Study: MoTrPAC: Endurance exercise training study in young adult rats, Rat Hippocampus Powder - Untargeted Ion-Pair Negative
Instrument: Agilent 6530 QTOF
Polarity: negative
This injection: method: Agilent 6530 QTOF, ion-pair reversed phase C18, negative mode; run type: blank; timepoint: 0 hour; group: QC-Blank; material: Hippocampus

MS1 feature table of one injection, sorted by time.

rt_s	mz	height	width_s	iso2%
94	785.005	7.4e2	13	-
95	696.924	1.5e3	13	-
95	678.953	1.2e3	18	-
95	556.881	1.0e3	10	-
95	606.981	9.6e2	9	-
95	700.930	7.9e2	14	-
95	559.961	7.2e2	16	-
96	716.881	1.1e3	11	-
96	530.903	9.6e2	6	-
96	376.922	9.0e2	12	-
96	491.044	8.5e2	23	-
96	672.853	8.5e2	10	-
96	798.883	8.4e2	7	-
96	876.894	7.8e2	6	-
96	457.997	7.6e2	12	-
97	628.876	1.3e3	17	-
97	532.978	1.0e3	21	-
97	636.884	9.9e2	12	-
97	454.904	9.8e2	11	-
97	710.911	9.5e2	8	-
97	571.943	8.5e2	15	-
97	675.944	7.0e2	8	-
98	534.920	2.0e3	11	-
98	669.006	1.0e3	11	-
98	214.860	7.8e2	15	-
98	615.920	7.0e2	17	-
99	814.846	9.3e2	8	-
99	558.880	7.6e2	10	-
99	808.934	7.5e2	8	-
100	410.938	1.5e3	29	-
100	340.993	1.4e3	26	-
100	374.926	1.4e3	56	-
100	752.896	8.4e2	14	-
100	633.960	7.8e2	9	-
100	800.943	7.6e2	5	-
100	372.887	6.9e2	10	-
101	492.952	1.5e3	13	-
101	722.970	1.3e3	20	-
101	690.916	1.1e3	17	-
101	551.886	9.4e2	35	-
101	674.867	8.6e2	12	-
101	822.940	7.9e2	6	-
102	720.884	1.0e3	10	-
102	556.891	9.2e2	7	-
102	778.910	9.2e2	7	-
102	856.909	8.8e2	8	-
103	612.907	1.1e3	12	-
103	772.801	7.0e2	9	-
104	400.976	1.5e3	8	-
104	100.933	7.8e2	10	-
104	635.878	7.1e2	16	-
105	412.934	1.3e3	21	-
105	636.874	1.2e3	10	-
105	472.863	1.1e3	20	-
105	734.843	1.0e3	16	-
105	820.956	1.0e3	8	-
105	375.995	9.4e2	25	-
106	594.935	1.6e3	78	-
106	522.969	1.2e3	12	-
106	580.933	1.2e3	24	-
106	552.947	9.7e2	8	-
106	754.841	9.4e2	9	-
106	668.902	9.1e2	5	-
106	358.943	8.9e2	12	-
106	575.957	8.6e2	8	-
106	622.968	8.5e2	9	-
106	478.970	8.5e2	28	-
106	648.850	7.7e2	7	-
106	704.978	7.5e2	8	-
107	700.922	1.2e3	8	-
107	718.879	1.1e3	19	-
107	818.922	9.3e2	11	-
107	218.007	7.9e2	11	-
107	496.938	7.0e2	10	-
108	528.904	1.4e3	24	-
108	578.937	1.4e3	47	-
108	620.926	9.9e2	11	-
108	676.942	9.3e2	8	-
108	974.834	7.8e2	10	-
109	117.929	1.8e3	49	-
109	440.965	1.4e3	8	-
109	642.966	1.3e3	28	-
109	622.997	8.6e2	12	-
109	699.921	8.1e2	9	-
109	633.957	7.4e2	8	-
110	492.946	2.0e3	21	-
110	716.947	1.6e3	9	-
110	554.873	1.5e3	13	-
110	622.926	9.0e2	29	-
110	558.874	8.1e2	12	-
110	936.915	7.8e2	10	-
110	637.879	7.8e2	14	-
110	808.841	7.6e2	9	-
110	772.840	7.5e2	9	-
110	568.928	7.3e2	9	-
111	556.883	1.3e3	5	-
111	481.987	1.2e3	68	-
111	796.881	1.2e3	16	-
111	553.973	1.2e3	36	-
111	458.924	1.0e3	25	-
111	653.936	9.0e2	15	-
111	702.926	7.9e2	6	-
111	721.978	7.8e2	10	-
111	890.846	7.4e2	8	-
111	752.799	7.3e2	8	-
111	612.147	7.0e2	6	-
111	802.888	7.0e2	6	-
112	896.938	9.8e2	18	-
112	892.835	8.7e2	15	-
112	577.936	7.8e2	17	-
112	693.910	7.2e2	9	-
113	630.868	1.3e3	26	-
113	659.945	9.4e2	14	-
113	822.953	7.1e2	14	-
114	572.833	9.8e2	16	-
114	611.919	9.7e2	7	-
114	390.857	9.3e2	11	-
114	721.970	8.1e2	7	-
115	638.885	1.1e3	29	-
115	700.914	1.1e3	6	-
115	568.844	8.1e2	14	-
115	906.822	7.2e2	22	-
116	662.933	1.0e3	13	-
116	223.020	9.7e2	6	-
116	490.830	8.1e2	9	-
116	892.913	7.5e2	20	-
116	914.825	7.3e2	8	-
116	976.844	6.9e2	7	-
117	639.976	1.8e3	41	-
118	708.882	1.8e3	48	-
118	572.840	1.2e3	9	-
118	612.897	1.2e3	20	-
118	368.920	1.2e3	30	-
118	530.908	1.1e3	20	-
118	458.928	8.2e2	8	-
118	529.919	8.0e2	19	-
118	810.890	7.7e2	7	-
118	708.942	7.4e2	11	-
119	634.886	2.0e3	82	-
119	610.904	1.9e3	73	-
119	494.937	1.8e3	91	-
119	790.885	1.5e3	9	-
119	560.964	1.4e3	22	-
119	752.899	1.3e3	27	-
119	754.933	1.3e3	18	-
119	794.866	1.2e3	11	-
119	854.912	1.2e3	61	-
119	896.919	1.2e3	9	-
119	556.882	1.2e3	4	-
119	780.924	1.1e3	12	-
119	428.931	9.8e2	28	-
119	718.948	9.1e2	18	-
119	704.007	9.0e2	28	-
119	334.976	8.9e2	47	-
119	540.979	8.1e2	8	-
119	613.916	7.8e2	15	-
119	648.828	7.6e2	6	-
119	624.991	7.3e2	7	-
120	387.026	2.0e3	22	-
120	650.930	2.0e3	73	-
120	316.978	1.7e3	61	-
120	657.950	1.2e3	21	-
120	570.922	1.2e3	17	-
120	522.958	1.1e3	10	-
120	720.891	1.0e3	15	-
120	1051.939	9.9e2	10	-
120	399.985	9.8e2	13	-
121	416.978	2.0e3	49	-
121	652.924	2.0e3	78	-
121	674.942	2.0e3	97	-
121	378.904	1.7e3	26	-
121	436.946	1.6e3	12	-
121	635.971	1.4e3	22	-
121	617.920	1.4e3	21	-
121	709.019	1.2e3	33	-
121	812.836	1.2e3	17	-
121	656.836	1.1e3	10	-
121	822.937	1.0e3	19	-
121	574.830	1.0e3	12	-
121	546.018	1.0e3	43	-
121	633.958	9.5e2	11	-
121	599.962	8.5e2	9	-
121	834.907	7.8e2	12	-
122	636.872	2.1e3	12	-
122	518.951	1.8e3	99	-
122	628.871	1.8e3	60	-
122	660.938	1.6e3	31	-
122	694.907	1.6e3	64	-
122	538.928	1.6e3	30	-
122	654.924	1.5e3	7	-
122	736.927	1.3e3	13	-
122	938.921	9.5e2	30	-
122	567.024	9.4e2	10	-
122	750.909	9.1e2	31	-
122	704.979	8.6e2	6	-
122	920.949	8.4e2	32	-
122	520.966	8.3e2	9	-
122	876.880	7.9e2	12	-
123	557.973	1.9e3	52	-
123	628.877	1.8e3	14	-
123	796.884	1.4e3	14	-
123	762.962	1.3e3	57	-
123	602.973	1.1e3	9	-
123	478.973	1.0e3	15	-
123	972.845	9.4e2	8	-
123	115.920	7.6e2	9	-
124	798.956	1.8e3	25	-
124	394.961	1.8e3	30	-
124	692.910	1.7e3	44	-
124	464.016	1.7e3	33	-
124	536.910	1.5e3	37	-
124	634.950	1.4e3	45	-
124	532.979	1.4e3	16	-
124	626.875	1.2e3	43	-
124	718.880	1.2e3	35	-
124	452.918	1.1e3	10	-
124	715.961	1.1e3	61	-
124	630.873	1.1e3	20	-
124	575.951	1.1e3	41	-
124	654.840	1.1e3	30	-
124	672.935	1.0e3	25	-
124	462.125	1.0e3	6	-
124	568.926	9.9e2	10	-
124	724.964	9.6e2	9	-
124	818.928	9.5e2	27	-
124	832.912	9.1e2	11	-
124	529.913	9.0e2	9	-
124	370.919	8.9e2	9	-
124	585.000	8.3e2	8	-
124	709.882	8.2e2	11	-
124	590.795	7.9e2	11	-
124	668.908	7.3e2	15	-
125	564.985	1.9e3	39	-
125	512.931	1.7e3	13	-
125	255.233	1.7e3	12	-
125	622.004	1.7e3	29	-
125	778.988	1.7e3	29	-
125	400.978	1.6e3	30	-
125	785.005	1.5e3	28	-
125	1036.942	1.3e3	8	-
125	468.885	1.2e3	88	-
125	676.937	1.2e3	41	-
125	540.927	1.1e3	34	-
125	556.871	1.1e3	16	-
125	620.933	1.1e3	15	-
125	633.886	9.8e2	20	-
125	611.912	9.6e2	10	-
125	635.881	9.0e2	9	-
125	718.960	8.8e2	8	-
125	892.838	7.9e2	22	-
126	714.886	1.7e3	57	-
126	678.957	1.5e3	14	-
126	452.908	1.4e3	11	-
126	382.014	1.3e3	10	-
126	760.952	1.2e3	36	-
126	700.923	1.0e3	20	-
126	798.887	1.0e3	13	-
126	808.845	1.0e3	12	-
126	797.964	1.0e3	13	-
126	808.925	9.6e2	8	-
126	960.963	9.4e2	31	-
126	232.869	8.4e2	6	-
126	551.030	8.3e2	10	-
126	810.907	8.2e2	11	-
126	954.952	7.2e2	23	-
126	490.827	7.0e2	14	-
127	802.975	1.8e3	39	-
127	690.910	1.7e3	25	-
127	572.832	1.4e3	7	-
127	646.984	1.3e3	57	-
127	469.029	1.2e3	70	-
127	872.880	1.1e3	71	-
127	748.811	1.1e3	16	-
127	575.945	1.0e3	25	-
127	978.926	9.1e2	13	-
127	884.979	9.1e2	15	-
127	900.925	9.0e2	11	-
127	892.916	8.5e2	17	-
127	980.927	8.2e2	10	-
127	826.988	7.9e2	25	-
127	800.879	7.5e2	9	-
127	974.917	7.1e2	30	-
128	608.908	1.8e3	56	-
128	772.914	1.7e3	55	-
128	820.950	1.4e3	34	-
128	596.951	1.4e3	70	-
128	577.942	1.1e3	25	-
128	736.849	9.8e2	8	-
128	590.940	7.5e2	11	-
129	722.971	2.0e3	41	-
129	774.916	1.7e3	40	-
129	744.990	1.5e3	68	-
129	475.970	1.4e3	50	-
129	856.922	1.4e3	55	-
129	721.978	1.2e3	19	-
129	860.915	1.2e3	18	-
129	730.846	1.1e3	7	-
129	472.868	1.1e3	8	-
129	390.860	1.1e3	36	-
129	474.857	1.1e3	37	-
129	804.975	1.0e3	39	-
129	872.942	9.0e2	26	-
130	878.963	2.0e3	45	-
130	678.949	1.4e3	9	-
130	792.880	1.4e3	16	-
130	844.966	1.2e3	10	-
130	860.991	9.9e2	29	-
130	800.951	9.8e2	16	-
130	548.868	8.4e2	9	-
131	738.954	2.0e3	57	-
131	563.988	1.2e3	18	-
131	916.913	9.2e2	14	-
131	972.920	8.2e2	16	-
132	710.879	1.8e3	39	-
132	896.938	1.7e3	35	-
132	554.969	1.6e3	41	-
132	530.916	1.1e3	8	-
132	650.835	9.7e2	10	-
132	296.900	8.4e2	6	-
132	702.921	8.3e2	11	-
133	696.985	2.1e3	32	-
133	740.943	1.7e3	44	-
133	698.936	1.6e3	6	-
133	838.947	1.5e3	76	-
133	778.923	1.2e3	38	-
133	697.923	8.1e2	12	-
134	636.877	1.9e3	30	-
134	572.939	1.3e3	62	-
134	718.966	9.6e2	7	-
134	638.876	7.6e2	6	-
135	560.971	1.4e3	25	-
135	736.915	1.3e3	11	-
135	730.835	1.2e3	19	-
135	709.873	1.1e3	9	-
135	735.929	9.6e2	47	-
135	832.918	8.3e2	6	-
135	389.966	8.1e2	8	-
135	717.881	7.8e2	17	-
136	660.928	1.2e3	13	-
136	499.987	1.1e3	7	-
136	604.971	1.1e3	22	-
136	876.890	9.2e2	6	-
136	890.912	9.0e2	6	-
136	810.841	8.3e2	11	-
136	808.913	7.4e2	16	-
136	840.937	7.0e2	6	-
137	159.940	1.6e3	32	-
137	780.936	1.4e3	42	-
137	654.931	1.2e3	10	-
137	790.938	1.1e3	24	-
137	548.874	9.3e2	8	-
137	605.910	8.2e2	12	-
137	914.927	8.2e2	6	-
138	692.913	2.1e3	29	-
138	611.919	1.6e3	43	-
138	740.940	1.6e3	32	-
138	687.913	1.2e3	35	-
138	728.842	1.2e3	36	-
138	622.974	1.1e3	9	-
138	880.953	9.3e2	22	-
138	936.922	8.3e2	10	-
139	716.886	1.5e3	37	-
139	435.963	1.5e3	38	-
139	812.841	1.3e3	18	-
139	580.935	1.1e3	20	-
139	652.842	1.1e3	19	-
139	718.955	1.0e3	17	-
139	699.921	9.1e2	12	-
139	705.884	7.6e2	6	-
139	609.920	7.4e2	9	-
140	680.959	2.0e3	90	-
140	572.838	1.5e3	18	-
140	636.965	1.2e3	4	-
140	678.959	1.1e3	11	-
140	908.824	9.3e2	10	-
140	533.918	9.1e2	7	-
140	305.022	8.8e2	6	-
140	934.900	8.8e2	21	-
140	962.961	8.3e2	7	-
141	816.926	1.9e3	61	-
141	774.919	1.7e3	46	-
141	756.945	1.6e3	93	-
141	898.927	1.2e3	66	-
141	531.917	1.2e3	44	-
141	736.839	1.1e3	6	-
141	428.931	9.5e2	12	-
141	633.887	9.4e2	12	-
141	570.837	8.9e2	10	-
141	431.942	8.3e2	12	-
141	650.835	8.2e2	5	-
142	410.938	1.4e3	70	-
142	514.951	1.3e3	31	-
142	660.940	1.2e3	9	-
142	792.904	1.1e3	8	-
142	890.921	9.6e2	10	-
142	794.891	9.5e2	7	-
142	607.910	9.2e2	10	-
142	754.937	8.9e2	10	-
142	878.893	8.8e2	11	-
142	932.898	7.0e2	8	-
